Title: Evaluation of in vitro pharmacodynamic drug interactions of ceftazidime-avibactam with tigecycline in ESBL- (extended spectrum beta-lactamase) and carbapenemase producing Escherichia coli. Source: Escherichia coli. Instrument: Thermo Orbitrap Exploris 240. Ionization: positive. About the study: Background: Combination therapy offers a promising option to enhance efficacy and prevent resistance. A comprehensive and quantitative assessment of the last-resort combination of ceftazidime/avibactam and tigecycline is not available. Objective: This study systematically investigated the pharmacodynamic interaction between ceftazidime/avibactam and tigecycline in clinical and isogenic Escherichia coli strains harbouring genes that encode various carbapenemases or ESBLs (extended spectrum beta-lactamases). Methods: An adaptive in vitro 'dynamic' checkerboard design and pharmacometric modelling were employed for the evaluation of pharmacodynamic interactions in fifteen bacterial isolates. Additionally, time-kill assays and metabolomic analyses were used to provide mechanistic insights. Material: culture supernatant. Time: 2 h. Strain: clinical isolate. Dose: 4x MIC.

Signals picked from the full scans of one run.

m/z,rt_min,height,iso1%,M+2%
521.1729,3.06,1.1e6,-,-
607.3804,3.06,9.8e5,33,-
209.1283,3.06,9.3e5,-,-
189.1021,3.06,9.2e5,-,-
219.1491,3.06,6.4e5,-,-
525.2703,3.07,2.7e6,34,-
556.3334,3.09,1.2e6,-,-
229.1470,3.09,1.2e6,-,-
174.1236,3.09,6.8e5,-,-
420.1796,3.09,6.4e5,-,-
287.1711,3.13,3.9e6,14,-
396.1951,3.13,1.7e6,22,-
286.1377,3.13,6.9e5,-,-
453.2164,3.13,6.0e5,-,-
314.2072,3.16,7.4e6,-,-
342.2133,3.16,1.8e6,14,-
429.2818,3.16,1.3e6,-,-
115.0694,3.16,1.3e6,-,-
72.0806,3.20,7.6e6,5,-
104.0528,3.20,1.6e6,-,-
227.1252,3.20,9.1e5,-,-
315.2104,3.21,1.4e6,-,-
229.1620,3.23,1.6e6,-,-
357.1654,3.24,2.3e6,16,-
231.1621,3.24,2.0e6,-,-
415.2548,3.24,1.8e6,-,-
229.1473,3.24,1.3e6,-,-
487.3124,3.24,1.1e6,-,-
229.1487,3.24,9.9e5,-,-
229.1644,3.24,8.6e5,-,-
229.1613,3.26,1.6e6,-,-
619.3442,3.26,9.2e5,48,-
320.1636,3.27,9.6e5,-,-
106.0497,3.27,7.3e5,-,-
150.0582,3.29,2.9e6,-,-
293.6471,3.29,1.1e6,-,-
587.3280,3.29,7.2e5,-,-
165.1021,3.29,6.5e5,-,-
239.1388,3.29,6.0e5,-,-
166.0861,3.30,5.3e6,-,-
305.1492,3.30,1.9e6,-,-
120.0807,3.30,1.7e6,-,-
313.1545,3.30,1.2e6,15,-
70.0650,3.32,4.3e6,-,-
185.1283,3.32,1.4e6,-,-
655.4381,3.32,7.5e5,-,-
556.3699,3.33,3.4e6,29,-
346.2334,3.33,2.0e6,19,-
249.0903,3.33,1.5e6,18,-
227.1753,3.33,9.3e5,-,-
590.3547,3.33,7.8e5,29,-
641.4223,3.35,1.0e6,46,-
584.3218,3.35,1.0e6,32,-
578.3547,3.37,1.9e6,-,-
586.2866,3.37,1.5e6,-,-
417.2165,3.37,1.2e6,32,-
479.2529,3.38,7.7e5,-,-
76.0392,3.41,9.4e5,-,-
229.1487,3.41,9.3e5,-,-
643.4381,3.44,3.3e6,40,-
631.2967,3.44,1.0e6,-,-
360.1633,3.44,8.9e5,-,-
718.3646,3.44,8.8e5,-,-
297.1265,3.46,6.9e6,19,6
413.2756,3.46,3.3e6,23,-
185.1283,3.46,6.1e5,-,-
213.1597,3.47,3.2e6,17,-
104.1044,3.47,1.8e6,-,-
104.0923,3.47,6.0e5,-,-
359.1599,3.49,3.8e6,-,-
633.3123,3.49,3.5e6,32,11
104.1094,3.49,1.4e6,-,-
579.3582,3.49,6.1e5,-,-
318.2296,3.52,1.4e6,-,-
364.1866,3.52,1.1e6,-,-
632.4416,3.54,3.1e6,-,-
437.3694,3.54,2.2e6,-,-
534.4218,3.54,6.2e5,-,-
259.1651,3.55,1.4e6,-,-
245.1283,3.55,1.2e6,-,-
281.0985,3.55,1.1e6,-,-
171.1491,3.57,4.6e6,-,-
542.3906,3.57,8.4e5,-,-
653.4200,3.57,8.0e5,-,-
552.3501,3.57,6.3e5,47,-
631.4380,3.58,7.4e6,-,-
550.3342,3.58,3.8e6,34,-
651.4067,3.58,3.0e6,-,-
121.0646,3.58,1.8e6,-,-
138.0912,3.58,9.8e5,-,-
633.4441,3.58,6.7e5,-,-
156.0766,3.58,6.0e5,-,-
302.2072,3.60,2.6e6,18,-
567.3578,3.60,1.4e6,-,-
229.0973,3.60,9.3e5,-,-
598.3232,3.60,7.1e5,-,-
399.2600,3.61,4.8e6,28,-
231.1210,3.61,1.9e6,-,-
317.2200,3.61,1.3e6,-,-
617.4223,3.61,7.8e5,-,-
247.1437,3.63,2.2e6,-,-
532.3699,3.63,1.6e6,26,-
585.4075,3.63,1.6e6,38,-
482.2967,3.63,1.5e6,-,-
652.4100,3.63,1.2e6,-,-
120.0792,3.63,7.9e5,-,-
548.3917,3.63,7.8e5,-,-
172.1524,3.63,6.3e5,-,-
72.0794,3.64,4.5e6,-,-
233.1742,3.64,4.1e6,19,-
459.2598,3.64,3.7e6,26,-
564.3386,3.64,2.1e6,39,-
231.1842,3.64,1.2e6,-,-
629.4222,3.64,1.1e6,-,-
497.2424,3.64,1.1e6,-,-
374.1476,3.64,6.2e5,-,-
185.1647,3.66,4.5e6,-,-
566.3542,3.66,4.4e6,-,-
338.2046,3.66,2.3e6,18,-
219.1490,3.66,1.9e6,-,-
354.1787,3.66,1.5e6,-,-
570.3023,3.66,1.1e6,-,-
557.4015,3.66,1.1e6,-,-
231.1863,3.66,9.7e5,-,-
358.1734,3.66,9.1e5,-,-
232.1672,3.67,7.3e6,9,-
548.3648,3.67,9.7e5,-,-
760.4699,3.67,7.5e5,-,-
605.3763,3.67,6.0e5,-,-
270.1825,3.69,2.2e6,-,-
461.3330,3.69,1.4e6,-,-
723.3913,3.69,1.1e6,-,-
665.3381,3.69,1.0e6,-,-
228.4187,3.69,9.2e5,-,-
271.1894,3.71,3.5e6,17,-
186.1681,3.71,6.9e5,-,-
491.2859,3.72,7.0e6,28,8
112.0868,3.72,2.2e6,-,-
236.1158,3.74,1.4e6,17,-
556.3335,3.74,6.7e5,-,-
332.3309,3.75,3.9e6,-,-
270.1845,3.75,2.6e6,-,-
342.2496,3.75,1.0e6,-,-
270.1799,3.75,8.0e5,-,-
279.1335,3.77,1.0e6,-,-
231.1630,3.78,6.8e6,-,-
86.0947,3.78,1.3e6,-,-
200.1280,3.78,1.3e6,-,-
562.3804,3.78,8.9e5,-,-
639.4183,3.78,8.6e5,-,-
461.2424,3.80,4.0e6,23,-
231.2185,3.80,1.7e6,-,-
385.2442,3.81,4.1e6,22,-
120.0806,3.81,1.7e6,-,-
548.3184,3.81,6.5e5,-,-
435.1758,3.83,1.4e6,-,-
222.0953,3.83,8.2e5,-,-
175.0865,3.83,7.3e5,-,-
87.0996,3.84,1.4e6,-,-
196.0966,3.84,6.2e5,-,-
259.1285,3.86,7.2e5,-,-
221.0920,3.88,5.5e6,-,-
493.2288,3.88,2.2e6,23,-
627.4065,3.88,1.9e6,33,-
209.1282,3.88,6.5e5,-,-
426.2020,3.89,1.8e6,-,-
271.1763,3.89,1.4e6,-,-
160.1330,3.92,3.5e6,11,-
319.2053,3.92,6.5e5,-,-
131.1177,3.94,3.1e6,13,-
542.3542,3.94,2.3e6,29,-
87.0996,3.94,1.4e6,-,-
221.1032,3.94,1.1e6,-,-
639.4053,3.94,9.4e5,34,-
779.5122,3.94,7.6e5,-,-
427.2055,3.94,6.4e5,-,-
548.2839,3.95,9.9e5,-,-
380.2177,3.97,6.2e5,-,-
532.3099,3.98,1.4e6,-,-
512.3342,3.98,7.1e5,-,-
442.2657,4.00,1.5e6,24,-
348.1950,4.01,1.5e6,23,-
511.3317,4.03,3.7e6,-,-
335.1712,4.03,6.7e5,-,-
576.3411,4.05,1.4e6,39,-
120.0806,4.06,3.2e6,-,-
70.0638,4.08,5.0e6,-,-
738.4749,4.08,3.2e6,43,-
106.0497,4.08,8.9e5,-,-
84.0806,4.08,6.7e5,-,-
327.2104,4.09,3.3e6,-,-
454.2657,4.09,7.8e5,-,-
297.1554,4.09,6.4e5,-,-
431.2291,4.09,6.1e5,-,-
355.1498,4.12,4.2e6,-,-
229.1724,4.12,1.6e6,-,-
663.3223,4.12,8.6e5,41,-
229.1434,4.14,3.4e6,-,-
229.1774,4.14,1.3e6,-,-
229.1336,4.14,1.2e6,-,-
392.1926,4.14,7.3e5,-,-
244.1924,4.14,7.2e5,-,-
70.0637,4.15,6.0e6,7,-
229.1408,4.15,1.8e6,-,-
617.2814,4.15,6.5e5,-,-
339.1660,4.17,4.0e6,17,-
295.1761,4.17,2.5e6,-,-
311.1598,4.17,1.9e6,-,-
751.5062,4.17,1.4e6,39,-
596.3278,4.17,1.1e6,37,-
416.2580,4.17,6.4e5,-,-
635.4117,4.20,4.3e6,35,11
72.0806,4.20,3.5e6,-,-
583.2966,4.20,2.8e6,36,-
232.1618,4.20,1.0e6,-,-
356.1528,4.20,8.8e5,-,-
226.1631,4.20,6.0e5,-,-
229.2010,4.22,3.1e6,14,-
361.1949,4.23,2.5e6,-,-
583.3917,4.23,1.4e6,31,-
416.2152,4.23,1.3e6,-,-
213.1595,4.23,1.1e6,-,-
229.2457,4.23,1.1e6,-,-
554.3540,4.23,1.0e6,-,-
229.1262,4.23,7.0e5,-,-
74.0711,4.25,4.6e6,-,-
656.3646,4.26,1.3e6,-,-
578.3210,4.26,9.3e5,39,-
539.3182,4.28,6.8e6,-,-
183.1490,4.28,2.1e6,-,-
587.3867,4.28,1.5e6,34,-
432.1893,4.28,1.0e6,-,-
467.2973,4.28,9.2e5,-,-
251.1366,4.29,2.3e6,-,-
265.1452,4.29,1.1e6,-,-
669.3959,4.29,8.7e5,-,-
543.3601,4.29,8.7e5,-,-
743.4725,4.29,7.1e5,-,-
574.3797,4.29,6.0e5,-,-
120.0806,4.31,6.6e6,-,-
229.1640,4.31,6.0e6,-,-
229.2002,4.31,3.3e6,-,-
229.1055,4.31,3.2e6,16,-
267.1102,4.31,9.3e5,-,-
457.3017,4.32,4.0e6,25,-
530.3543,4.32,2.1e6,-,-
346.2333,4.32,1.0e6,-,-
552.2786,4.32,9.0e5,-,-
561.2999,4.32,6.1e5,-,-
558.3125,4.34,6.8e5,-,-
70.0638,4.36,7.6e6,8,-
214.1185,4.36,3.2e6,-,-
334.1794,4.36,1.7e6,-,-
229.1729,4.36,1.4e6,-,-
229.1787,4.36,9.5e5,-,-
701.4430,4.36,9.0e5,-,-
471.3007,4.37,3.5e6,16,-
229.1077,4.37,3.5e6,-,-
698.4435,4.37,2.4e6,-,-
181.0970,4.37,1.4e6,-,-
755.5012,4.37,1.1e6,58,-
607.3801,4.37,1.1e6,-,-
536.3047,4.37,9.8e5,-,-
686.3593,4.37,8.0e5,42,-
508.2525,4.37,7.5e5,-,-
725.4425,4.37,6.1e5,-,-
742.4694,4.39,1.9e6,-,-
540.3219,4.39,1.7e6,-,-
212.0740,4.39,1.2e6,-,-
562.3261,4.39,1.1e6,44,-
711.4750,4.40,1.6e6,43,-
620.3645,4.40,7.0e5,-,-
492.2786,4.40,6.6e5,-,-
423.2599,4.42,3.1e6,-,-
72.0806,4.42,2.8e6,-,-
243.1832,4.42,1.5e6,-,-
244.1927,4.42,1.1e6,-,-
242.1937,4.42,9.7e5,-,-
543.3856,4.42,7.1e5,-,-
699.4465,4.43,1.1e6,-,-
458.2129,4.43,8.5e5,-,-
202.1267,4.43,7.3e5,-,-
633.3957,4.43,6.8e5,59,-
714.4746,4.43,6.3e5,-,-
417.2164,4.45,2.3e6,-,-
229.1054,4.45,2.0e6,-,-
334.2237,4.45,8.2e5,-,-
225.1598,4.46,4.6e6,15,-
229.1655,4.46,3.9e6,-,-
229.1814,4.46,8.6e5,-,-
229.1300,4.46,8.3e5,-,-
393.2211,4.46,6.6e5,-,-
561.3682,4.48,6.7e6,17,-
201.1233,4.48,5.1e6,-,-
474.2999,4.48,1.2e6,-,-
531.3578,4.48,6.5e5,-,-
591.3526,4.48,6.1e5,-,-
173.1283,4.50,4.4e6,11,-
221.0919,4.50,1.7e6,-,-
358.2081,4.50,1.5e6,-,-
173.1395,4.50,1.1e6,-,-
387.1217,4.50,8.6e5,-,-
297.1553,4.50,6.5e5,-,-
663.4277,4.51,2.8e6,39,-
302.2071,4.51,1.9e6,-,-
299.1598,4.51,1.8e6,-,-
559.3806,4.51,1.0e6,-,-
527.3067,4.51,9.3e5,-,-
433.2442,4.51,8.0e5,-,-
473.2965,4.53,4.2e6,-,-
392.2177,4.53,2.8e6,-,-
214.0862,4.53,2.3e6,16,-
158.0963,4.53,2.0e6,16,-
297.1710,4.53,1.2e6,-,-
297.1264,4.53,6.8e5,-,-
685.4092,4.54,7.3e5,-,-
188.0704,4.54,6.2e5,-,-
626.3750,4.56,2.9e6,38,11
130.0973,4.56,7.4e5,-,-
554.3176,4.57,6.8e5,-,-
90.0548,4.59,3.0e6,-,-
546.3491,4.59,2.5e6,-,-
264.1358,4.59,1.4e6,-,-
479.2972,4.59,1.4e6,-,-
104.0527,4.59,8.7e5,-,-
136.0743,4.59,6.6e5,-,-
60.0443,4.59,6.1e5,-,-
589.3223,4.60,2.1e6,29,-
287.1711,4.62,2.0e6,-,-
103.0541,4.62,2.0e6,-,-
424.2633,4.62,9.7e5,-,-
311.1023,4.63,5.5e6,19,-
136.0755,4.63,1.3e6,-,-
167.0833,4.65,1.6e6,-,-
564.3383,4.65,1.4e6,36,-
207.0875,4.65,1.3e6,-,-
278.1383,4.65,6.7e5,-,-
523.3121,4.67,4.2e6,28,-
666.3333,4.67,9.9e5,-,-
371.1770,4.67,9.2e5,-,-
333.1209,4.67,7.8e5,-,-
334.1395,4.67,6.3e5,-,-
557.3653,4.67,6.3e5,-,-
595.3525,4.68,6.2e6,21,-
187.1440,4.68,3.3e6,12,-
542.3543,4.68,1.4e6,-,-
614.2709,4.68,7.3e5,-,-
414.2343,4.68,6.0e5,-,-
288.1485,4.70,2.8e6,-,-
120.0833,4.70,1.1e6,-,-
296.1622,4.70,8.7e5,-,-
251.1225,4.70,8.4e5,-,-
586.3077,4.70,6.1e5,-,-
70.0650,4.71,7.7e6,-,-
314.2072,4.71,2.8e6,-,-
557.2963,4.71,2.4e6,40,-
229.1619,4.71,2.1e6,-,-
333.1442,4.71,1.9e6,-,-
178.0861,4.71,1.3e6,-,-
523.2394,4.71,1.2e6,-,-
620.2918,4.71,8.5e5,-,-
263.1099,4.71,6.7e5,-,-
229.2025,4.71,6.0e5,-,-
370.1736,4.73,5.5e6,-,-
166.0896,4.73,5.4e6,17,-
103.0541,4.73,4.4e6,-,-
354.1996,4.73,3.0e6,21,-
263.0803,4.73,2.2e6,-,-
263.1956,4.73,2.0e6,-,-
595.2755,4.73,1.5e6,-,-
251.1364,4.73,1.3e6,-,-
267.1103,4.73,1.2e6,-,-
443.2498,4.73,6.9e5,-,-
118.0650,4.73,6.9e5,-,-
166.0813,4.74,4.6e6,-,-
132.0984,4.74,1.8e6,-,-
166.0802,4.74,1.8e6,-,-
228.4164,4.74,1.7e6,-,-
166.0577,4.74,1.5e6,-,-
452.2501,4.74,1.0e6,-,-
257.1857,4.74,6.7e5,-,-
264.1359,4.76,7.7e6,-,-
166.0819,4.76,4.0e6,-,-
190.0861,4.76,1.9e6,-,-
600.3230,4.76,1.4e6,32,-
236.0916,4.76,1.3e6,-,-
468.2812,4.76,9.7e5,-,-
255.1700,4.76,6.3e5,-,-
149.0595,4.77,7.6e6,10,-
537.2550,4.77,3.2e6,29,-
65.7851,4.77,2.5e6,-,-
576.3384,4.77,2.5e6,-,-
304.1653,4.77,1.1e6,-,-
107.0490,4.77,1.1e6,-,-
458.3052,4.77,1.0e6,-,-
471.2921,4.77,1.0e6,-,-
65.7845,4.77,8.8e5,-,-
217.1335,4.77,7.2e5,-,-
525.2702,4.79,7.6e6,38,-
192.1018,4.79,7.2e6,13,-
